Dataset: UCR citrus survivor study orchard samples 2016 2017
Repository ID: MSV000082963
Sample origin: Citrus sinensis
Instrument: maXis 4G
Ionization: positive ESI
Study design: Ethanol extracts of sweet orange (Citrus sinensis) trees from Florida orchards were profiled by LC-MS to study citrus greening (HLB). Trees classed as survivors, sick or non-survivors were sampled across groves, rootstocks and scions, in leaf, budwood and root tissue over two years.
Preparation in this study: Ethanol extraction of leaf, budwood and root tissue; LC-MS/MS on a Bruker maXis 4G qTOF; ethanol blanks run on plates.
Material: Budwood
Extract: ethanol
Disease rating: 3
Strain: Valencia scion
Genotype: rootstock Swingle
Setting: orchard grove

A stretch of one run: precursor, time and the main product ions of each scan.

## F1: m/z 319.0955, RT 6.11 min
- Minor (0-10%): 176.041 / 199.072 / 201.052 / 205.051 / 217.049 / 226.064 / 241.090 / 243.063 / 260.102 / 297.082 / 306.087 / 308.088 / 314.088 / 315.055 / 317.094
- Moderate (10-50%): 259.095 / 278.070 / 281.078 / 287.076 / 299.086
- Major (50-100%): 296.079 / 305.085

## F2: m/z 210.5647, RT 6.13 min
- Minor (0-10%): 135.999 / 143.999 / 147.021 / 148.046 / 155.083 / 156.024 / 167.088 / 168.057 / 177.041 / 179.027 / 185.212 / 186.054 / 188.050 / 197.055 / 199.056 / 199.247 / 206.057
- Moderate (10-50%): 167.034 / 194.051 / 208.061
- Major (50-100%): 176.040 / 185.046

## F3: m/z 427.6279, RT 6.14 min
- Moderate (10-50%): 107.087 / 119.038 / 205.046 / 257.049 / 259.095 / 260.100 / 270.928 / 278.069 / 287.076 / 305.087 / 311.087 / 333.061 / 337.170 / 361.063 / 393.090 / 401.128 / 407.112 / 417.122 / 425.132
- Major (50-100%): 296.078 / 379.065 / 416.121

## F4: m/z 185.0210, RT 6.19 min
- Minor (0-10%): 172.210 / 174.987 / 181.947
- Moderate (10-50%): 84.956 / 131.005 / 133.978 / 142.984 / 143.007 / 143.963 / 152.031 / 155.086 / 158.939 / 161.034 / 163.953 / 166.971 / 169.044 / 170.010 / 170.800
- Major (50-100%): 170.041 / 179.046

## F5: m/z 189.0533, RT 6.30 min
- Minor (0-10%): 140.052 / 153.027 / 161.057 / 161.126 / 166.982 / 171.073
- Moderate (10-50%): 131.047 / 133.066 / 174.062 / 178.040
- Major (50-100%): 189.055

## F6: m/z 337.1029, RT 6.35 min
- Minor (0-10%): 151.075 / 181.014 / 201.152 / 225.134 / 229.086 / 234.977 / 235.962 / 266.079 / 275.060 / 294.915 / 299.082 / 302.885 / 303.052 / 304.933 / 310.866 / 311.088 / 312.923 / 315.920 / 321.043 / 327.913
- Moderate (10-50%): 335.334
- Major (50-100%): 337.100

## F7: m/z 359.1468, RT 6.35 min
- Minor (0-10%): 81.030 / 172.044 / 201.048 / 205.045 / 207.045 / 247.911 / 258.076 / 276.095 / 302.882 / 317.211 / 327.898 / 357.210
- Moderate (10-50%): 111.151 / 242.057 / 256.984 / 259.169 / 315.843 / 318.928 / 336.913 / 359.145
- Major (50-100%): 257.082 / 275.090

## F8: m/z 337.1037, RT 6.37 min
- Minor (0-10%): 203.073 / 272.881 / 275.128 / 276.891 / 286.972 / 290.893 / 294.017 / 297.893 / 305.099 / 310.914 / 312.924 / 314.928 / 315.112 / 315.913 / 324.071 / 330.915 / 332.842
- Moderate (10-50%): 294.918 / 315.886 / 321.243 / 335.208
- Major (50-100%): 337.105

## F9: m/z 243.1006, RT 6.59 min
- Moderate (10-50%): 96.999 / 113.059 / 123.081 / 145.058 / 147.041 / 177.049 / 181.939 / 186.877 / 187.010 / 187.035 / 187.948 / 188.057 / 189.051 / 194.032 / 197.064 / 201.040 / 201.061 / 219.060 / 220.060 / 229.066 / 232.072
- Major (50-100%): 243.104

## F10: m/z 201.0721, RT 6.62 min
- Minor (0-10%): 168.044 / 177.975 / 178.190 / 194.990
- Moderate (10-50%): 131.024 / 158.963 / 168.096 / 168.835 / 169.049 / 173.129 / 174.984 / 176.979 / 183.061 / 185.134 / 186.032 / 187.061 / 190.068 / 192.201 / 198.051 / 199.069 / 201.071
- Major (50-100%): 178.057

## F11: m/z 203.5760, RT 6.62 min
- Minor (0-10%): 125.041 / 135.004 / 142.033 / 148.048 / 169.024 / 169.056 / 177.852 / 178.098 / 179.047 / 180.054 / 183.187 / 184.997 / 185.096 / 188.062 / 189.054 / 191.055 / 192.038 / 200.074
- Moderate (10-50%): 190.066
- Major (50-100%): 178.057 / 187.062 / 201.072

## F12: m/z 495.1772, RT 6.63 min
- Minor (0-10%): 175.036 / 213.779 / 229.083 / 245.115 / 246.115 / 251.036 / 269.045 / 270.071 / 292.096 / 308.122 / 368.875 / 379.110 / 399.866 / 457.868
- Moderate (10-50%): 252.068 / 265.085 / 268.100 / 269.082 / 285.107 / 387.134
- Major (50-100%): 251.067 / 267.097
